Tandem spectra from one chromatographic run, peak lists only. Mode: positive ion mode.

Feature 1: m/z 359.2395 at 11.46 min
mz,intensity
285.1024,9
299.1551,12
303.1207,22
313.1849,17
321.1611,10
323.2031,11
331.1818,10
341.1870,100
342.1782,15
359.2414,24

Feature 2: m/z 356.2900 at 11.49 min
mz,intensity
91.0573,19
103.0753,47
104.0785,20
105.0792,9
163.1335,3
267.9994,5
269.9767,5
285.0092,40
286.0092,100
338.2177,6

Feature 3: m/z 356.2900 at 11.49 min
mz,intensity
103.0480,100
104.0651,47
105.0704,31
175.0671,50
176.1144,45
177.0988,44
267.0002,3
267.9985,8
338.2439,28
339.2248,73

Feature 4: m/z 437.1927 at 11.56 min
mz,intensity
210.1265,32
227.1648,11
228.1487,21
363.2437,39
381.1889,15
391.2216,11
401.2150,16
418.2995,15
419.2701,100
420.2827,31

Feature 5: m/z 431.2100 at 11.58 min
mz,intensity
119.0257,12
281.0819,12
297.0997,23
320.9002,14
356.2015,9
357.1830,67
385.1902,25
413.2016,100
414.1649,67
415.0275,12

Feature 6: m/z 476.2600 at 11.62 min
mz,intensity
235.0641,38
364.1601,4
403.1825,2
417.2433,3
419.2745,6
420.2423,36
430.2041,2
441.2903,2
458.3713,10
459.2475,100

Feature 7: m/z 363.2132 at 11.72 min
mz,intensity
195.0912,9
249.1536,19
259.1513,4
263.1145,20
293.1225,56
307.1074,57
317.2012,14
333.1955,100
335.2144,13
345.1964,29

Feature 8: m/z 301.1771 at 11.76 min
mz,intensity
241.2097,8
245.0857,13
255.1376,23
257.1233,5
259.1165,7
265.1567,7
273.1411,13
282.2071,6
283.1498,100
284.1970,5

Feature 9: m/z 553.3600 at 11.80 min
mz,intensity
265.1438,75
266.1631,84
311.1718,11
312.1746,13
459.1982,3
518.3117,4
523.3792,8
535.2455,22
536.3144,100
537.0007,6

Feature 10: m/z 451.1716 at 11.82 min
mz,intensity
283.1147,9
317.0936,10
377.1741,14
391.1774,11
395.1429,34
405.1980,14
415.2100,13
432.2761,22
433.2308,100
434.2102,39

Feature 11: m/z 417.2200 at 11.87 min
mz,intensity
119.0209,100
120.0404,69
121.0333,22
126.9544,7
133.0647,7
278.0704,6
279.0641,10
296.0799,17
297.0880,27
399.1989,17

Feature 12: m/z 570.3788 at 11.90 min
mz,intensity
207.9728,10
385.3014,31
423.1350,28
429.3004,14
514.2186,12
524.3448,11
535.2979,23
540.4149,9
552.3004,82
553.3373,100

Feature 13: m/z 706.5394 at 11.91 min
mz,intensity
184.0020,100
184.9944,7
419.2015,8
457.2939,3
555.2220,3
595.3271,26
671.4433,4
688.4292,8
689.3805,16

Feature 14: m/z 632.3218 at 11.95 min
mz,intensity
163.0116,11
341.3075,17
447.2274,100
453.1980,31
521.2746,51
571.2393,18
597.3232,36
614.2682,29
615.3397,51
623.2704,23

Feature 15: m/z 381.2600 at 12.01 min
mz,intensity
185.0578,14
279.1241,44
280.1475,100
281.1480,18
325.1161,11
335.2105,23
345.2086,14
362.2396,30
363.2146,90
364.2302,13

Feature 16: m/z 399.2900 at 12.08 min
mz,intensity
110.9976,10
119.0367,100
128.9628,6
133.0000,5
279.0822,14
299.1288,12
343.0950,4
353.1593,5
363.2098,4
381.1946,22

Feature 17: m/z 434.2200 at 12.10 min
mz,intensity
119.0853,100
120.0886,37
147.0547,3
165.0655,6
253.1327,11
254.1367,6
283.1427,6
284.1462,3
300.1414,4
434.2146,12

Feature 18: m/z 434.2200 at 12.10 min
mz,intensity
119.0423,100
120.0139,37
253.1089,66
254.1089,44
283.1295,89
284.2131,37
300.1519,16
323.1143,20
416.2646,42
417.2193,43

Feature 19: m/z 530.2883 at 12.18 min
mz,intensity
135.0201,100
233.0591,2
277.1177,3
363.2713,3
419.2309,90
457.2682,2
512.3264,4
513.2926,11

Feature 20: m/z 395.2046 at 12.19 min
mz,intensity
155.0497,20
225.0661,100
245.0666,6
261.0480,6
321.2044,9
335.2402,4
349.2351,5
359.2121,4
363.1865,4
377.2261,22

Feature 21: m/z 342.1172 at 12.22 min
mz,intensity
97.0301,45
98.0276,59
115.9891,49
132.9972,100
150.0169,23
151.0448,38
235.0824,23
265.1084,39
323.1963,53
324.1508,77

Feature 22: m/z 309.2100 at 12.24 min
mz,intensity
115.0389,36
165.0544,8
193.1221,12
203.1060,6
207.1013,39
221.1169,100
225.1116,6
253.1431,83
277.1796,7
309.2061,24

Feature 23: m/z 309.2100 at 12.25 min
mz,intensity
114.9915,5
193.1558,4
207.0548,18
221.1065,53
231.1691,3
253.1266,100
263.1961,8
277.1472,46
281.2686,3
291.1733,15

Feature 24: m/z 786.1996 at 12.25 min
mz,intensity
149.0230,10
184.0729,80
185.0765,5
193.0491,100
385.0907,4
769.1741,22

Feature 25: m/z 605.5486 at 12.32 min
mz,intensity
247.2075,14
265.2262,61
267.2326,27
321.2627,13
531.5140,13
575.2153,32
587.3740,29
588.3832,31
596.9393,17
605.5396,100

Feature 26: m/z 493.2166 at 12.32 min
mz,intensity
107.0492,3
135.0803,100
147.0801,2
173.0960,13
191.1066,4
209.1170,42
325.1797,19
493.2159,3

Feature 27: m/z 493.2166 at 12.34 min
mz,intensity
134.9917,67
159.0589,12
207.0732,11
209.0794,73
325.1641,100
327.1881,38
457.2273,17
465.2933,21
475.3339,37
476.2691,33

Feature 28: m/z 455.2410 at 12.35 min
mz,intensity
119.0854,62
120.0887,25
133.0646,13
134.0677,5
256.1191,9
270.1127,5
337.1892,9
409.2106,100
410.2172,4
412.2100,19

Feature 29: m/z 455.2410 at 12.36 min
mz,intensity
119.0597,6
392.1702,7
400.2273,9
409.2113,33
410.1949,26
412.2184,100
421.2138,6
438.2607,23
439.2516,16
447.4053,5

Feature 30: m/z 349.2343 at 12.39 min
mz,intensity
249.1328,69
261.1133,3
279.1234,100
279.7325,5
319.1931,6
321.2146,7
331.2043,18

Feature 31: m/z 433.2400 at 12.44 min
mz,intensity
119.0405,5
173.0550,5
191.0764,6
265.1401,5
266.1429,8
320.9252,6
397.2529,7
398.2558,76
415.2557,27
416.2501,100

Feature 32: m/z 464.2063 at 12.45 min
mz,intensity
316.1984,3
317.1423,5
387.1877,5
391.2212,3
408.2016,5
429.2196,7
442.8426,14
446.2355,28
447.1734,100
455.1410,6

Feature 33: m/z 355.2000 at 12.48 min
mz,intensity
179.0674,4
215.0440,8
221.1507,44
249.1456,48
267.1559,3
285.0095,2
285.1227,7
291.2290,5
319.2235,100
355.2003,19

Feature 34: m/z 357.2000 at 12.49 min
mz,intensity
179.0674,12
217.0410,8
221.1507,100
222.1544,8
249.1457,59
250.1489,5
291.2290,7
319.2236,68
320.2269,7
357.1986,5

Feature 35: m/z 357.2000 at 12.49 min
mz,intensity
249.1200,3
286.1100,2
287.1094,12
319.2145,100
320.2006,22
321.2051,7
339.1745,3

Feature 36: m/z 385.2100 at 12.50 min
mz,intensity
119.0855,2
221.1506,2
249.1458,22
261.1458,2
279.1565,12
285.1225,23
297.1668,2
331.2239,5
349.2341,100
385.2110,28

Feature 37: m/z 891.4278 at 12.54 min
mz,intensity
649.7543,14
656.4033,16
706.4844,43
755.6379,37
831.5953,32
847.4427,21
855.5709,20
856.6121,96
873.5089,100
874.5911,88

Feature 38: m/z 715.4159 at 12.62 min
mz,intensity
135.0795,12
184.0728,8
221.1508,100
249.1454,69
307.8820,5
316.0365,5
319.2234,38
323.9849,5
580.6962,6
616.1454,5

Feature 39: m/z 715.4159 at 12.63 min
mz,intensity
221.0750,19
249.0734,12
319.1950,100
680.4208,8
685.2827,2
697.3131,10
698.3615,34

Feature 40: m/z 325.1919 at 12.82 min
mz,intensity
135.0563,32
173.0561,5
269.1406,100
293.1616,4
307.1938,15

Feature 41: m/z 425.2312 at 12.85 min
mz,intensity
119.0493,100
132.9964,12
141.0263,8
151.0296,5
161.1053,12
187.0984,9
215.0735,26
233.0879,7
275.1564,22
291.1497,22

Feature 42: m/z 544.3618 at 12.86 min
mz,intensity
102.1276,100
133.0644,7
134.0674,2
184.0726,3
219.1753,3
233.1502,22
234.1540,13

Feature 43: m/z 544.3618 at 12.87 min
mz,intensity
285.1288,5
403.3618,11
471.3169,8
496.3346,48
501.3365,6
509.2969,9
514.3325,83
526.3580,100
527.3304,54
535.6403,9

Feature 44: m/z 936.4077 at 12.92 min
mz,intensity
367.2741,24
368.1873,8
676.6714,21
800.6832,21
890.6302,8
900.7363,9
901.5558,68
906.5189,7
918.4818,34
919.6321,100

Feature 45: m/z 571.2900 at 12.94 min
mz,intensity
133.0645,9
135.0801,100
136.0835,56
137.0867,8
173.0958,8
285.1478,9
286.1512,15
287.1538,9
326.1827,12
327.1854,11

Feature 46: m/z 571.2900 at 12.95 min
mz,intensity
134.9917,51
135.9953,32
285.1171,60
286.1084,83
287.1138,54
325.1571,47
326.1500,87
327.1588,100
328.1780,42
329.1882,32

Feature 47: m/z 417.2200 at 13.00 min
mz,intensity
119.0375,100
120.0282,69
121.0267,18
296.0862,16
297.0913,28
361.1376,21
371.2021,9
398.2701,50
399.2412,59
400.2934,14

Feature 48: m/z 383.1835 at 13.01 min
mz,intensity
119.0853,100
133.0645,6
233.1505,9
269.1276,4
283.1243,5
313.1164,6
317.2076,4
347.2189,12
365.2133,5
383.1849,16

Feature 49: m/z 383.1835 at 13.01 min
mz,intensity
119.0178,70
215.0160,17
233.0670,19
313.0625,15
327.1016,24
337.1577,12
347.1685,43
355.2307,15
364.2009,18
365.1916,100

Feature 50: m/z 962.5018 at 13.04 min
mz,intensity
209.0575,6
493.2789,93
737.4767,3
776.8361,3
777.4508,100
944.4102,3
945.4935,30

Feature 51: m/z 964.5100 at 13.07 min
mz,intensity
493.3722,15
494.2856,46
495.3173,34
777.5753,9
778.4672,38
779.4702,100
908.5189,6
929.5869,17
946.4868,18
947.5387,39

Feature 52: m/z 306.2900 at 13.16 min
mz,intensity
74.0985,3
118.0385,3
122.0284,15
123.0171,6
256.2436,8
257.2384,100
258.2350,12
269.2281,2
287.2421,42
288.2231,5

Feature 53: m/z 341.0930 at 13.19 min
mz,intensity
173.0799,14
209.0683,14
281.1286,16
284.1291,16
285.1129,88
295.1750,13
305.1772,11
313.1664,9
322.2263,22
323.1961,100

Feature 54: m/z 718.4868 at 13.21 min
mz,intensity
184.0144,100
418.2990,2
577.5382,65
609.7904,3
658.4761,2
674.0248,5
683.4459,6
700.4528,13
701.4559,45
709.8592,4

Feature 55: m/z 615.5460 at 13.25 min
mz,intensity
256.2630,15
286.2733,14
296.2750,4
300.2697,4
304.2842,6
312.2699,5
329.2840,13
330.2805,53
356.2959,5
615.5473,100

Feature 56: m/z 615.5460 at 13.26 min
mz,intensity
286.2628,15
304.2961,14
312.2680,39
433.3537,24
479.2677,100
480.2561,15
555.4954,14
585.1080,15
597.2955,17
598.3382,53

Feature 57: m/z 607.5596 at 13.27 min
mz,intensity
353.1721,9
499.1933,8
513.2005,6
547.3344,9
551.3158,22
561.3170,11
572.3387,29
577.3224,13
589.3306,42
590.3785,100

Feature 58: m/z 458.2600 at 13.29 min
mz,intensity
133.0323,17
161.0769,58
162.0502,47
209.0855,52
210.0868,46
369.1741,81
422.2648,34
440.2790,57
441.2802,100
449.6619,49

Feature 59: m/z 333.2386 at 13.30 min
mz,intensity
233.1309,73
249.1578,11
263.1384,39
277.1015,15
287.1974,13
297.2149,11
303.1957,17
305.2208,13
314.2522,19
315.2073,100

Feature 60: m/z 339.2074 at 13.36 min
mz,intensity
239.0886,15
265.1882,5
269.1368,6
277.1524,10
279.1237,6
283.1300,100
295.1807,22
303.2388,9
320.2208,4
321.2179,30

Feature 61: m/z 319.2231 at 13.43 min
mz,intensity
221.1175,17
237.1258,2
249.1403,100
263.1100,7
273.1918,2
291.2156,12
301.1646,21

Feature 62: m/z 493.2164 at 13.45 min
mz,intensity
135.0251,16
184.0115,34
209.0771,20
325.1556,29
437.2332,21
457.2829,15
471.7986,100
474.2589,27
475.2814,66
476.2281,67

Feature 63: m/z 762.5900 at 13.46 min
mz,intensity
184.0731,100
185.0768,25
186.0775,11

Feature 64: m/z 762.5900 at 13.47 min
mz,intensity
184.0076,100
184.9985,31
186.0027,10
378.2794,4
577.5338,37
621.5889,4
719.5266,2
727.5002,5
744.4335,6
745.4918,13

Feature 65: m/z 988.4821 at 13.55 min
mz,intensity
493.2653,51
519.2622,48
569.3934,5
737.4731,10
803.4861,52
927.6462,10
928.6500,92
953.6597,8
970.5878,12
971.6335,100

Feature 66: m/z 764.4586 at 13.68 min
mz,intensity
156.9756,25
229.0580,5
271.0144,53
385.0507,12
499.0981,6
623.5116,8
687.3617,5
704.4971,15
729.3755,100
747.5109,29

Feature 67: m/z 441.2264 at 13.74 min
mz,intensity
119.0376,100
133.0180,8
145.0597,9
243.0692,17
321.1418,52
367.2178,46
397.2122,8
423.2790,30
424.2975,17
432.6838,11

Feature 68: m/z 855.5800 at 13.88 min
mz,intensity
291.1974,4
335.2382,2
793.7090,5
794.6292,30
795.5837,79
796.2957,3
837.6039,100
838.5845,80
839.2974,3

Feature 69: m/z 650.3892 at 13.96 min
mz,intensity
447.2008,4
559.3066,15
577.2786,46
577.9924,2
604.4247,4
615.3574,63
632.3907,10
633.3751,100

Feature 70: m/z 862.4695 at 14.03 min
mz,intensity
677.5637,7
726.4045,3
826.5428,3
827.4811,100
843.7999,2
844.5840,9
845.6367,12

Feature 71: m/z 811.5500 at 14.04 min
mz,intensity
184.0363,2
291.1978,3
749.5793,3
750.5895,12
751.5559,80
752.3012,3
793.5977,67
794.5536,100
795.2821,4

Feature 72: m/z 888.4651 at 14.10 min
mz,intensity
419.2469,7
493.2741,100
569.3881,8
703.4182,39
737.3210,24
777.4536,68
871.5430,9

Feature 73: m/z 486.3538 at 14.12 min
mz,intensity
200.2478,5
292.1494,6
304.2475,5
385.2006,10
386.2724,9
399.2463,100
413.2641,3
450.3270,8
468.2971,10
469.2495,18

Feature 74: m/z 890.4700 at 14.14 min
mz,intensity
493.2751,42
494.2811,87
495.2838,65
704.4127,22
705.4415,58
739.3985,33
778.4744,30
779.4774,100
855.4387,17
873.4813,27

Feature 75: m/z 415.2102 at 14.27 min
mz,intensity
91.0511,3
119.0453,100
127.0004,6
133.0015,5
247.0735,3
277.0833,7
279.0588,3
295.0935,28
397.2077,7
406.3909,10

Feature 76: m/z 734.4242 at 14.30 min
mz,intensity
183.9803,80
184.9996,3
493.2537,9
549.3422,7
674.5002,2
699.4152,2
704.5115,2
716.2816,10
717.4412,100

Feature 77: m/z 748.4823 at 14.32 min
mz,intensity
91.0537,2
119.0861,2
133.0858,3
184.0730,100
185.0768,15
186.0768,3
266.2842,3
364.2596,5
385.2733,19

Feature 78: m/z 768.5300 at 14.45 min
mz,intensity
627.5990,9
707.5592,4
708.5400,14
750.6228,43
751.5286,100
752.1862,4

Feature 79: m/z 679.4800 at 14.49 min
mz,intensity
291.2029,2
618.5196,4
619.4877,13
661.5468,60
662.4518,100
663.1508,5

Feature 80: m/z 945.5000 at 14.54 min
mz,intensity
475.3485,17
476.2839,19
493.2850,98
494.2999,100
742.5180,50
759.4775,12
760.4636,64
778.5567,62
910.5158,53
928.6319,13

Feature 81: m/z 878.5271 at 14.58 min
mz,intensity
229.1230,11
271.0254,100
385.0249,27
457.2809,8
499.2194,20
613.3436,13
801.5461,10
842.7324,14
843.5205,93
861.5948,23

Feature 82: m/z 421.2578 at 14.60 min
mz,intensity
103.0627,2
155.0101,9
269.1272,32
281.1276,2
314.2670,2
315.2285,66
328.2841,7
351.2051,100
383.2165,2
385.3065,7

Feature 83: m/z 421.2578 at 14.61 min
mz,intensity
154.9388,12
269.1145,8
314.2501,9
315.2163,18
347.1934,11
351.2207,100
365.2021,59
385.2952,11
403.2305,70
404.2002,14

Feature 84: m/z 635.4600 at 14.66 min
mz,intensity
574.4793,3
575.4603,15
617.5258,66
618.4313,100
619.0848,4

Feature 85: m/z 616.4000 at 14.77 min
mz,intensity
133.0644,52
133.0855,41
135.0801,100
136.0834,50
173.0956,44
285.1475,56
286.1513,74
287.1539,37
291.2313,31
599.2899,43

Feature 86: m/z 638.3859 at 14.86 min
mz,intensity
577.4269,4
578.4070,8
602.5386,4
603.4714,4
619.5577,5
620.4689,100
621.4603,54

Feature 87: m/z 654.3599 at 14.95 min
mz,intensity
259.1369,16
469.4041,17
598.3923,29
599.3046,33
608.3503,13
619.4174,49
624.6155,18
635.6558,16
636.4039,71
637.3569,100

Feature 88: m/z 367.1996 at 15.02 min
mz,intensity
233.1508,16
261.1459,58
269.1275,19
279.1565,2
297.1226,100
303.2292,12
315.1330,4
331.2239,57
339.2056,7
367.2003,47

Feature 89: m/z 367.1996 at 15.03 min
mz,intensity
297.0783,100
297.7403,6
311.1614,6
331.2271,59
339.1788,6
348.2778,12
349.2485,19
350.2512,4

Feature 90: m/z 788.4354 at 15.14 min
mz,intensity
184.0134,19
375.2101,2
393.2077,4
419.2147,10
603.5471,8
619.4003,3
659.3555,3
677.4106,33
753.4358,100

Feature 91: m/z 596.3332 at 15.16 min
mz,intensity
184.0732,100

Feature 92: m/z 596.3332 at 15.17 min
mz,intensity
184.0180,100
184.8872,3
561.3589,2
578.5090,2
579.3146,3

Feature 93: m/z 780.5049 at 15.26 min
mz,intensity
235.0520,18
247.1852,6
279.1262,8
291.2123,24
335.2294,12
637.3576,5
719.5543,6
720.5460,49
762.5871,7
763.5416,100

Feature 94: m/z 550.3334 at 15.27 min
mz,intensity
265.1289,19
463.2107,4
506.3450,4
507.2593,23
533.2098,100
541.5875,51

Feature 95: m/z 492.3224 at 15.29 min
mz,intensity
121.0646,10
133.0854,10
221.1164,14
363.2845,10
364.2888,8
421.3228,13
422.2995,16
455.3493,34
456.3531,25
492.3274,100

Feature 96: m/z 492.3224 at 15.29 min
mz,intensity
392.7308,4
419.2485,4
421.3152,13
422.2811,6
436.2807,12
455.3443,5
456.3077,5
474.3281,15
475.3315,100
483.8588,34

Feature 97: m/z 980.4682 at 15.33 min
mz,intensity
227.0999,11
493.3690,100
511.3156,27
577.6577,4
737.5242,11
777.4542,94
795.3941,72
945.6461,2
962.6539,11
963.5948,5

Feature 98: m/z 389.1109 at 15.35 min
mz,intensity
146.8345,10
200.1257,12
267.8504,9
297.1456,18
315.2272,16
333.1265,30
351.2048,79
352.2094,44
353.2027,100
371.1937,11

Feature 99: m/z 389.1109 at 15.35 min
mz,intensity
296.8359,25
315.1619,22
333.1425,52
343.2597,18
351.2021,19
353.1667,35
361.1123,22
370.2789,19
371.2148,100
372.2002,19

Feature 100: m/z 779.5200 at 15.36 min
mz,intensity
235.1637,5
247.1779,2
291.2307,7
335.4032,2
392.3812,2
393.3284,2
716.6166,3
719.5515,100
762.5264,69
763.5458,12

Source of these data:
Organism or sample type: Homo sapiens
Instrument: LTQ Orbitrap Velos
Preparation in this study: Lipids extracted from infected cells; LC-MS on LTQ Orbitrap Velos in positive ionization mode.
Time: 12 h post-infection
Treatment: icSARS-CoV delta ORF6 mutant infection
Dose: MOI 5
Method: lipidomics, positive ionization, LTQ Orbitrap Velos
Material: cells
Strain: 2B4
Study: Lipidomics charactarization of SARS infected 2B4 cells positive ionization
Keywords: proteomics
Repository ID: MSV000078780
